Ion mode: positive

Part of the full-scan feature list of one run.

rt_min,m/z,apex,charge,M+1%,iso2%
17.28,129.993,2.4e1,-,-,-
17.28,693.708,2.1e1,-,-,-
17.29,590.566,5.6e1,-,-,-
17.29,631.597,3.8e1,-,-,-
17.29,706.691,3.4e1,-,-,-
17.29,643.599,3.0e1,-,-,-
17.29,522.507,2.6e1,-,-,-
17.29,250.191,1.4e1,-,-,-
17.30,582.610,5.7e1,-,-,-
17.30,540.560,4.3e1,-,-,-
17.30,688.673,4.1e1,-,-,-
17.30,560.531,3.3e1,-,-,-
17.30,563.537,3.0e1,-,-,-
17.30,597.625,2.8e1,-,-,-
17.30,391.295,2.5e1,-,-,-
17.30,523.511,2.2e1,-,-,-
17.30,102.094,1.3e1,-,-,-
17.30,326.898,1.1e1,-,-,-
17.30,136.026,1.0e1,-,-,-
17.31,562.532,4.6e1,-,-,-
17.31,682.654,3.4e1,-,-,-
17.31,443.340,3.3e1,-,-,-
17.31,521.491,2.5e1,-,-,-
17.31,484.487,1.2e1,-,-,-
17.32,619.592,5.1e1,-,-,-
17.32,602.567,3.9e1,-,-,-
17.32,226.959,3.0e1,-,-,-
17.32,158.972,2.6e1,-,-,-
17.32,528.545,2.0e1,-,-,-
17.32,511.515,2.0e1,-,-,-
17.33,578.569,5.5e1,-,-,-
17.33,676.666,5.5e1,-,-,-
17.33,662.660,5.4e1,-,-,-
17.33,566.579,5.3e1,-,-,-
17.33,647.631,5.2e1,-,-,-
17.33,649.637,4.3e1,-,-,-
17.33,644.609,3.7e1,-,-,-
17.33,533.496,2.2e1,-,-,-
17.33,365.895,1.0e1,-,-,-
17.34,596.616,5.4e1,-,-,-
17.34,554.568,5.3e1,-,-,-
17.34,638.658,4.4e1,-,-,-
17.34,577.551,4.2e1,-,-,-
17.34,573.527,3.4e1,-,-,-
17.34,701.663,2.4e1,-,-,-
17.34,717.690,1.8e1,-,-,-
17.34,548.519,4.5e1,-,-,-
17.34,273.175,4.2e1,-,-,-
17.34,663.668,3.9e1,-,-,-
17.34,630.600,3.8e1,-,-,-
17.34,487.364,2.8e1,-,-,-
17.35,510.505,3.6e1,-,-,-
17.35,524.520,3.4e1,-,-,-
17.35,656.604,3.2e1,-,-,-
17.35,585.515,2.0e1,-,-,-
17.35,507.465,1.8e1,-,-,-
17.36,579.569,4.1e1,-,-,-
17.36,602.578,3.7e1,-,-,-
17.36,659.627,3.5e1,-,-,-
17.36,704.692,3.3e1,-,-,-
17.36,586.539,3.1e1,-,-,-
17.36,728.706,2.8e1,-,-,-
17.36,601.531,2.7e1,-,-,-
17.37,616.576,4.8e1,-,-,-
17.37,556.590,2.5e1,-,-,-
17.37,575.552,2.5e1,-,-,-
17.37,575.428,2.3e1,-,-,-
17.37,611.544,1.6e1,-,-,-
17.37,763.786,1.1e1,-,-,-
17.38,664.676,4.9e1,-,-,-
17.38,700.671,3.0e1,-,-,-
17.38,707.657,2.4e1,-,-,-
17.38,555.585,1.9e1,-,-,-
17.38,741.697,1.1e1,-,-,-
17.39,688.673,4.6e1,1,40,102
17.39,536.534,3.7e1,-,-,-
17.39,553.547,3.5e1,-,-,-
17.39,519.468,2.4e1,-,-,-
17.39,577.545,3.8e1,-,-,-
17.39,686.657,3.5e1,-,-,-
17.39,702.658,3.3e1,-,-,-
17.39,549.526,2.8e1,-,-,-
17.39,496.493,2.6e1,-,-,-
17.39,558.516,2.4e1,-,-,-
17.39,541.562,2.0e1,-,-,-
17.39,724.696,1.9e1,-,-,-
17.39,111.023,1.0e1,-,-,-
17.40,648.634,5.7e1,-,-,-
17.40,590.579,5.0e1,-,-,-
17.40,633.618,4.2e1,-,-,-
17.40,551.524,4.1e1,-,-,-
17.40,617.591,3.7e1,-,-,-
17.40,523.503,2.7e1,-,-,-
17.40,508.496,2.4e1,-,-,-
17.40,512.537,2.3e1,-,-,-
17.41,552.560,5.7e1,-,-,-
17.41,603.562,4.4e1,-,-,-
17.41,522.510,3.7e1,-,-,-
17.41,560.525,3.5e1,-,-,-
17.41,546.506,2.8e1,-,-,-
17.41,535.515,2.6e1,-,-,-
17.41,572.522,2.0e1,-,-,-
17.42,607.600,4.6e1,-,-,-
17.42,658.632,4.4e1,-,-,-
17.42,591.569,4.3e1,-,-,-
17.42,562.541,4.0e1,-,-,-
17.42,728.681,2.8e1,-,-,-
17.42,571.506,2.5e1,-,-,-
17.42,217.108,2.3e1,-,-,-
17.42,511.507,2.1e1,-,-,-
17.42,514.543,1.7e1,-,-,-
17.43,609.616,5.4e1,-,-,-
17.43,524.527,4.1e1,-,-,-
17.43,182.196,3.8e1,-,-,-
17.43,589.541,3.3e1,-,-,-
17.43,567.573,3.2e1,-,-,-
17.43,656.618,3.0e1,-,-,-
17.43,526.439,1.7e1,-,-,-
17.44,582.595,5.3e1,-,-,-
17.44,567.568,4.6e1,-,-,-
17.44,536.517,4.4e1,-,-,-
17.44,666.681,4.0e1,-,-,-
17.44,487.376,2.7e1,-,-,-
17.44,559.504,2.6e1,-,-,-
17.44,573.522,1.8e1,-,-,-
17.44,129.988,1.5e1,-,-,-
17.44,149.937,9.1e0,-,-,-
17.45,619.600,4.9e1,-,-,-
17.45,339.358,4.7e1,-,-,-
17.45,617.578,4.1e1,-,-,-
17.45,693.633,2.5e1,-,-,-
17.45,215.136,2.3e1,-,-,-
17.45,105.958,1.0e1,-,-,-
17.45,644.610,4.4e1,-,-,-
17.45,732.707,2.7e1,-,-,-
17.45,686.666,2.6e1,-,-,-
17.45,697.640,1.8e1,-,-,-
17.46,510.494,3.3e1,-,-,-
17.46,686.647,3.3e1,-,-,-
17.46,682.634,2.9e1,-,-,-
17.46,611.632,2.8e1,-,-,-
17.46,655.604,2.6e1,-,-,-
17.46,483.471,8.1e0,-,-,-
17.47,678.687,4.8e1,-,-,-
17.47,702.692,3.4e1,-,-,-
17.47,599.521,2.4e1,-,-,-
17.47,798.736,1.0e1,-,-,-
17.48,696.650,3.2e1,-,-,-
17.48,535.500,3.0e1,-,-,-
17.48,197.982,9.1e0,-,-,-
17.49,632.611,5.6e1,-,-,-
17.49,576.555,5.4e1,-,-,-
17.49,615.563,3.3e1,-,-,-
17.49,512.526,2.8e1,-,-,-
17.49,509.497,2.5e1,-,-,-
17.49,546.503,2.3e1,-,-,-
17.49,639.677,2.1e1,-,-,-
17.49,669.607,2.1e1,-,-,-
17.49,486.497,1.1e1,-,-,-
17.50,566.563,5.6e1,-,-,-
17.50,616.584,4.5e1,-,-,-
17.50,643.602,3.3e1,-,-,-
17.50,551.534,3.3e1,-,-,-
17.50,550.543,4.9e1,-,-,-
17.50,630.593,4.8e1,-,-,-
17.50,663.665,4.4e1,-,-,-
17.50,645.612,3.7e1,-,-,-
17.50,563.540,3.6e1,-,-,-
17.50,628.582,3.3e1,-,-,-
17.50,399.322,1.6e1,-,-,-
17.50,136.028,1.5e1,-,-,-
17.51,574.540,3.7e1,-,-,-
17.51,647.624,3.6e1,-,-,-
17.51,559.508,2.1e1,-,-,-
17.52,621.619,5.3e1,-,-,-
17.52,658.623,4.9e1,-,-,-
17.52,609.625,4.5e1,-,-,-
17.52,603.570,3.5e1,-,-,-
17.52,565.562,3.3e1,-,-,-
17.52,601.550,3.1e1,-,-,-
17.52,718.700,3.0e1,-,-,-
17.52,587.532,2.9e1,-,-,-
17.52,643.594,2.6e1,-,-,-
17.52,570.606,2.5e1,-,-,-
17.52,687.633,2.1e1,-,-,-
17.52,170.102,1.8e1,-,-,-
17.52,476.424,1.2e1,-,-,-
17.53,678.681,5.1e1,-,-,-
17.53,589.551,4.2e1,-,-,-
17.53,706.707,3.1e1,-,-,-
17.53,722.694,3.1e1,-,-,-
17.53,339.351,2.6e1,-,-,-
17.53,531.389,1.1e1,-,-,-
17.54,636.648,5.3e1,-,-,-
17.54,659.619,3.8e1,-,-,-
17.54,553.554,3.8e1,-,-,-
17.54,532.473,2.3e1,-,-,-
17.54,721.777,1.7e1,-,-,-
17.55,648.644,5.6e1,-,-,-
17.55,660.646,5.2e1,-,-,-
